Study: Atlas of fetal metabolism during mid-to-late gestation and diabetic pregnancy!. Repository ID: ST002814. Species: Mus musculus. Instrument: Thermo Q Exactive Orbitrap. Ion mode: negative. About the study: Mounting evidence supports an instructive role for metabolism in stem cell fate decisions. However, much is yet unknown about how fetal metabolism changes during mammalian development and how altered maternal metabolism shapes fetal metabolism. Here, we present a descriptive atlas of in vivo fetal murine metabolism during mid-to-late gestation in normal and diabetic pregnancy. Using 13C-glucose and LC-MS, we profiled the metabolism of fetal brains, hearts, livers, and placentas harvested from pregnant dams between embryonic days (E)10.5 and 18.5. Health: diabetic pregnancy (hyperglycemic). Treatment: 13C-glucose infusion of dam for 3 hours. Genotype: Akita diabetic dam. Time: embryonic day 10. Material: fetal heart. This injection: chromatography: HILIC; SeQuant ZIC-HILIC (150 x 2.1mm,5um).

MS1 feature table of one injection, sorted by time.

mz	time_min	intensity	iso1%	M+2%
184.9509	23.41	4.0e4	-	-
169.0855	23.41	1.5e4	-	-
292.8962	23.41	1.2e4	-	-
182.9414	23.53	2.0e4	-	-
183.0299	23.59	6.5e4	-	-
114.9345	23.59	4.5e4	-	-
184.9290	23.59	1.8e4	-	-
226.9244	23.59	1.5e4	-	-
224.9290	23.65	3.2e4	-	-
185.0258	23.65	2.3e4	-	-
182.9787	23.71	3.8e4	-	-
136.9467	23.71	3.4e4	-	-
167.0519	23.71	1.9e4	-	-
109.9402	23.71	1.6e4	-	-
137.9388	23.77	3.6e5	3	15
184.9364	23.77	7.9e4	-	-
182.8974	23.77	5.4e4	-	-
186.9319	23.77	2.7e4	-	-
166.0598	23.77	1.7e4	-	-
166.0304	23.77	1.5e4	-	-
141.9360	23.77	1.2e4	-	-
373.9795	23.77	1.2e4	-	-
166.0761	23.83	1.8e4	-	-
183.0024	23.83	1.2e4	-	-
396.0236	23.89	2.7e4	-	-
182.9462	23.95	3.8e4	-	-
182.9809	23.95	2.9e4	-	-
116.9327	23.95	2.2e4	-	-
184.9424	23.95	1.3e4	-	-
398.0189	23.95	1.3e4	-	-
101.0591	24.07	3.9e5	-	-
106.0394	24.07	1.4e5	-	-
137.9388	24.13	3.5e5	-	-
183.0279	24.13	6.7e4	-	-
184.9322	24.13	3.4e4	-	-
79.9553	24.13	3.3e4	-	-
136.9405	24.13	1.4e4	-	-
184.9853	24.19	3.0e4	-	-
166.0447	24.19	2.0e4	-	-
184.9520	24.37	4.1e4	-	-
248.5803	24.43	1.3e4	-	-
288.1202	24.49	1.3e4	-	-
298.9120	24.55	3.3e4	-	-
320.8937	24.61	2.4e4	-	-
166.0763	24.61	2.0e4	-	-
182.9291	24.67	5.9e4	-	-
182.9979	24.67	4.4e4	-	-
184.9252	24.67	1.6e4	-	-
184.9955	24.67	1.3e4	-	-
101.0591	24.73	3.9e5	-	-
77.0129	24.73	2.1e4	-	-
166.0285	24.73	2.0e4	-	-
172.1405	24.73	1.4e4	-	-
182.9355	24.79	1.1e5	-	-
184.9317	24.79	3.1e4	-	-
116.9054	24.79	1.2e4	-	-
167.0521	24.97	2.4e4	-	-
91.0294	24.97	1.3e4	-	-
182.8961	25.09	7.1e4	-	-
182.9418	25.15	3.8e4	-	-
184.8918	25.15	2.0e4	-	-
101.0591	25.33	3.9e5	-	-
184.9931	25.33	1.5e4	-	-
184.9420	25.33	1.5e4	-	-
184.9363	25.57	4.3e4	-	-
184.9513	25.63	4.0e4	-	-
185.0259	25.63	2.4e4	-	-
94.9913	25.63	2.4e4	-	-
182.9556	25.68	1.3e5	-	-
183.0303	25.68	3.7e4	-	-
167.0520	25.68	2.2e4	-	-
166.0468	25.68	1.6e4	-	-
182.9455	25.86	4.1e4	-	-
182.9813	25.86	3.0e4	-	-
182.9784	25.92	5.1e4	-	-
184.9766	25.92	1.5e4	-	-
184.9424	25.92	1.4e4	-	-
166.0599	25.98	2.1e4	-	-
184.9680	26.04	2.6e4	-	-
182.9342	26.16	1.1e5	-	-
167.0520	26.22	2.5e4	-	-
101.0591	26.40	3.8e5	-	-
184.9521	26.45	4.4e4	-	-
182.9544	26.51	1.4e5	-	-
116.9268	26.51	6.9e4	-	-
184.9936	26.51	1.3e4	-	-
182.9364	26.57	1.0e5	-	-
79.9553	26.57	3.8e4	-	-
184.9862	26.75	3.6e4	-	-
184.9514	26.81	4.0e4	-	-
184.9884	26.81	3.5e4	-	-
184.9515	27.15	4.1e4	-	-
166.0753	27.15	2.4e4	-	-
184.9362	27.21	2.6e4	-	-
166.0644	27.21	2.1e4	-	-
79.9553	27.27	3.6e4	-	-
237.1329	27.38	1.3e4	-	-
101.0591	27.44	3.8e5	-	-
184.9514	27.44	4.0e4	-	-
167.0520	27.44	2.7e4	-	-
165.9955	27.44	1.6e4	-	-
182.9923	27.56	5.5e4	-	-
182.9967	27.61	4.5e4	-	-
